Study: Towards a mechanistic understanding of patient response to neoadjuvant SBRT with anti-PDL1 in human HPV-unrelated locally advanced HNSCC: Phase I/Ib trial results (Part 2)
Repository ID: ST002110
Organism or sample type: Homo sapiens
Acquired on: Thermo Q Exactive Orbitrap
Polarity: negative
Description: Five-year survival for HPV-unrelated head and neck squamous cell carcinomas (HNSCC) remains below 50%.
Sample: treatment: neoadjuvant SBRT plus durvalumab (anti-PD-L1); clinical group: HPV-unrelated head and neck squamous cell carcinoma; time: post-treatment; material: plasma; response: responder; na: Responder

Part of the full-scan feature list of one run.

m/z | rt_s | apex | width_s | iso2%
253.809 | 40 | 1.0e5 | 3 | -
236.065 | 40 | 1.0e5 | 2 | -
120.011 | 40 | 9.0e4 | 2 | -
137.034 | 40 | 8.5e4 | 5 | -
100.039 | 40 | 7.8e4 | 3 | -
692.951 | 40 | 5.9e4 | 2 | -
322.994 | 40 | 5.2e4 | 5 | -
222.049 | 40 | 7.6e4 | 2 | -
155.001 | 40 | 3.5e4 | 7 | -
165.004 | 41 | 1.7e5 | 1 | -
148.972 | 41 | 1.4e5 | 1 | -
278.062 | 41 | 1.1e5 | 1 | -
73.028 | 41 | 1.1e5 | 3 | -
142.050 | 41 | 7.1e4 | 1 | -
173.092 | 41 | 1.5e5 | 1 | -
214.048 | 41 | 1.4e5 | 1 | -
334.050 | 41 | 1.3e5 | 2 | -
649.009 | 41 | 1.2e5 | 3 | -
110.023 | 41 | 1.1e5 | 4 | -
650.967 | 41 | 1.0e5 | 5 | -
416.053 | 41 | 1.0e5 | 2 | -
298.807 | 41 | 9.6e4 | 3 | -
112.039 | 41 | 9.5e4 | 1 | -
731.012 | 41 | 6.2e4 | 3 | -
635.997 | 41 | 5.4e4 | 3 | -
715.037 | 41 | 4.7e4 | 3 | -
123.042 | 41 | 4.6e4 | 4 | -
664.983 | 41 | 4.2e4 | 4 | -
130.943 | 42 | 9.4e4 | 2 | -
100.932 | 42 | 8.8e4 | 2 | -
109.985 | 42 | 3.7e4 | 1 | -
285.085 | 42 | 3.5e4 | 3 | -
221.121 | 42 | 3.3e4 | 4 | -
882.960 | 42 | 3.2e4 | 3 | -
584.938 | 42 | 2.5e4 | 3 | -
472.946 | 42 | 1.8e5 | 5 | -
702.981 | 42 | 1.7e5 | 5 | -
404.958 | 42 | 1.6e5 | 6 | -
486.961 | 42 | 1.6e5 | 5 | -
554.949 | 42 | 1.5e5 | 5 | -
688.965 | 42 | 1.5e5 | 4 | -
568.964 | 42 | 1.4e5 | 5 | -
687.007 | 42 | 1.4e5 | 5 | -
390.943 | 42 | 1.3e5 | 5 | -
636.952 | 42 | 1.3e5 | 4 | -
418.974 | 42 | 1.2e5 | 5 | -
540.933 | 42 | 1.1e5 | 5 | -
622.936 | 42 | 1.1e5 | 5 | -
716.996 | 42 | 1.0e5 | 5 | -
322.955 | 42 | 9.8e4 | 5 | -
701.023 | 42 | 9.4e4 | 5 | -
336.971 | 42 | 8.5e4 | 3 | -
458.930 | 42 | 8.5e4 | 5 | -
500.977 | 42 | 8.1e4 | 5 | -
718.955 | 42 | 7.6e4 | 4 | -
770.968 | 42 | 7.6e4 | 5 | -
582.980 | 42 | 7.2e4 | 5 | -
784.984 | 42 | 6.1e4 | 4 | -
596.933 | 42 | 6.1e4 | 5 | -
484.941 | 42 | 5.9e4 | 4 | -
732.971 | 42 | 5.6e4 | 4 | -
458.969 | 42 | 5.5e4 | 1 | -
227.101 | 42 | 4.6e4 | 5 | -
199.069 | 42 | 3.9e4 | 7 | -
418.912 | 42 | 3.7e4 | 4 | -
798.998 | 42 | 3.6e4 | 4 | -
607.966 | 42 | 3.5e4 | 3 | -
868.944 | 42 | 3.5e4 | 3 | -
800.958 | 42 | 3.3e4 | 4 | -
652.926 | 42 | 3.1e4 | 3 | -
570.922 | 42 | 3.0e4 | 3 | -
544.920 | 42 | 3.0e4 | 2 | -
664.921 | 42 | 2.9e4 | 4 | -
175.071 | 42 | 2.8e4 | 19 | -
636.994 | 42 | 2.5e4 | 2 | -
213.085 | 42 | 8.4e4 | 7 | -
756.953 | 42 | 6.5e4 | 4 | -
754.995 | 42 | 5.0e4 | 5 | -
854.930 | 42 | 3.6e4 | 4 | -
734.929 | 42 | 2.6e4 | 3 | -
838.956 | 43 | 3.5e4 | 3 | -
672.992 | 44 | 1.3e5 | 5 | -
658.976 | 44 | 9.1e4 | 4 | -
704.939 | 44 | 8.8e4 | 5 | -
524.004 | 44 | 7.5e4 | 5 | -
690.924 | 44 | 7.0e4 | 4 | -
173.103 | 44 | 6.5e4 | 11 | -
621.981 | 44 | 4.7e4 | 3 | -
582.918 | 44 | 4.7e4 | 4 | -
786.943 | 44 | 4.5e4 | 3 | -
852.971 | 44 | 4.4e4 | 3 | -
511.947 | 44 | 4.2e4 | 3 | -
336.909 | 44 | 4.1e4 | 5 | -
525.963 | 44 | 4.1e4 | 4 | -
740.980 | 44 | 3.9e4 | 3 | -
361.957 | 44 | 3.9e4 | 4 | -
292.087 | 44 | 3.8e4 | 3 | -
720.914 | 44 | 3.5e4 | 3 | -
591.992 | 44 | 3.3e4 | 3 | -
689.968 | 44 | 3.2e4 | 3 | -
568.902 | 44 | 3.0e4 | 4 | -
434.924 | 44 | 2.8e4 | 3 | -
141.065 | 44 | 2.1e4 | 3 | -
576.973 | 44 | 1.5e5 | 5 | -
376.927 | 44 | 6.8e4 | 5 | -
644.961 | 44 | 6.2e4 | 4 | -
758.911 | 44 | 3.5e4 | 3 | -
638.910 | 44 | 3.4e4 | 3 | -
362.950 | 44 | 2.5e4 | 6 | -
650.905 | 44 | 2.5e4 | 4 | -
632.903 | 44 | 2.2e4 | 2 | -
392.941 | 44 | 1.5e4 | 3 | -
91.029 | 45 | 1.6e5 | 9 | -
592.947 | 45 | 1.6e5 | 4 | -
398.951 | 45 | 1.4e5 | 3 | -
187.006 | 45 | 1.3e5 | 4 | -
496.928 | 45 | 1.3e5 | 4 | -
480.954 | 45 | 1.2e5 | 3 | -
578.931 | 45 | 1.2e5 | 3 | -
674.950 | 45 | 1.2e5 | 4 | -
562.957 | 45 | 1.0e5 | 3 | -
414.925 | 45 | 1.0e5 | 3 | -
210.962 | 45 | 9.5e4 | 7 | -
608.921 | 45 | 8.6e4 | 4 | -
526.917 | 45 | 8.2e4 | 3 | -
660.935 | 45 | 7.5e4 | 4 | -
564.915 | 45 | 6.7e4 | 3 | -
332.922 | 45 | 6.5e4 | 4 | -
85.039 | 45 | 6.5e4 | 10 | -
144.972 | 45 | 6.3e4 | 7 | -
466.938 | 45 | 6.2e4 | 3 | -
676.909 | 45 | 5.7e4 | 2 | -
482.912 | 45 | 5.6e4 | 3 | -
742.938 | 45 | 5.6e4 | 4 | -
308.940 | 45 | 5.4e4 | 5 | -
646.919 | 45 | 5.1e4 | 4 | -
594.905 | 45 | 4.9e4 | 3 | -
384.935 | 45 | 4.6e4 | 4 | -
548.941 | 45 | 4.6e4 | 3 | -
306.919 | 45 | 4.4e4 | 4 | -
630.946 | 45 | 4.1e4 | 3 | -
443.960 | 45 | 3.8e4 | 4 | -
362.912 | 45 | 3.6e4 | 3 | -
388.922 | 45 | 3.2e4 | 5 | -
322.931 | 45 | 3.2e4 | 6 | -
249.964 | 45 | 3.2e4 | 3 | -
350.945 | 45 | 2.9e4 | 4 | -
430.899 | 45 | 2.9e4 | 3 | -
486.900 | 45 | 2.8e4 | 4 | -
444.952 | 45 | 2.8e4 | 4 | -
706.898 | 45 | 2.8e4 | 4 | -
268.921 | 45 | 2.8e4 | 5 | -
418.951 | 45 | 2.6e4 | 2 | -
662.892 | 45 | 2.5e4 | 3 | -
127.039 | 45 | 2.5e4 | 2 | -
240.928 | 45 | 2.2e4 | 3 | -
550.899 | 45 | 2.2e4 | 2 | -
512.940 | 45 | 1.7e4 | 2 | -
192.926 | 45 | 1.6e4 | 29 | -
264.934 | 45 | 9.6e4 | 4 | -
444.914 | 45 | 5.3e4 | 4 | -
512.902 | 45 | 4.7e4 | 4 | -
357.029 | 45 | 2.3e4 | 5 | -
384.972 | 46 | 6.8e4 | 3 | -
196.946 | 46 | 5.4e4 | 4 | -
413.003 | 46 | 4.7e4 | 3 | -
534.904 | 46 | 4.2e4 | 2 | -
400.909 | 46 | 3.9e4 | 3 | -
428.976 | 46 | 3.9e4 | 2 | -
520.889 | 46 | 3.7e4 | 3 | -
548.920 | 46 | 3.7e4 | 2 | -
466.975 | 46 | 3.5e4 | 2 | -
518.931 | 46 | 3.5e4 | 2 | -
532.947 | 46 | 3.4e4 | 2 | -
562.935 | 46 | 2.9e4 | 2 | -
430.935 | 46 | 2.9e4 | 2 | -
616.907 | 46 | 2.7e4 | 2 | -
588.877 | 46 | 2.7e4 | 2 | -
480.990 | 46 | 2.6e4 | 2 | -
602.892 | 46 | 2.5e4 | 2 | -
294.924 | 46 | 2.5e4 | 3 | -
630.922 | 46 | 2.4e4 | 2 | -
600.934 | 46 | 2.4e4 | 2 | -
478.975 | 46 | 2.4e4 | 2 | -
496.964 | 46 | 2.2e4 | 2 | -
254.905 | 46 | 2.2e4 | 2 | -
322.893 | 46 | 1.8e4 | 2 | -
336.930 | 46 | 1.6e4 | 3 | -
684.895 | 46 | 1.5e4 | 2 | -
306.955 | 46 | 1.5e4 | 2 | -
316.984 | 46 | 1.6e5 | 3 | -
248.997 | 46 | 1.4e5 | 3 | -
331.000 | 46 | 1.4e5 | 3 | -
263.012 | 46 | 8.4e4 | 4 | -
332.958 | 46 | 8.2e4 | 3 | -
346.974 | 46 | 7.0e4 | 3 | -
398.987 | 46 | 6.0e4 | 4 | -
414.961 | 46 | 5.2e4 | 3 | -
396.972 | 46 | 4.3e4 | 3 | -
464.959 | 46 | 3.6e4 | 2 | -
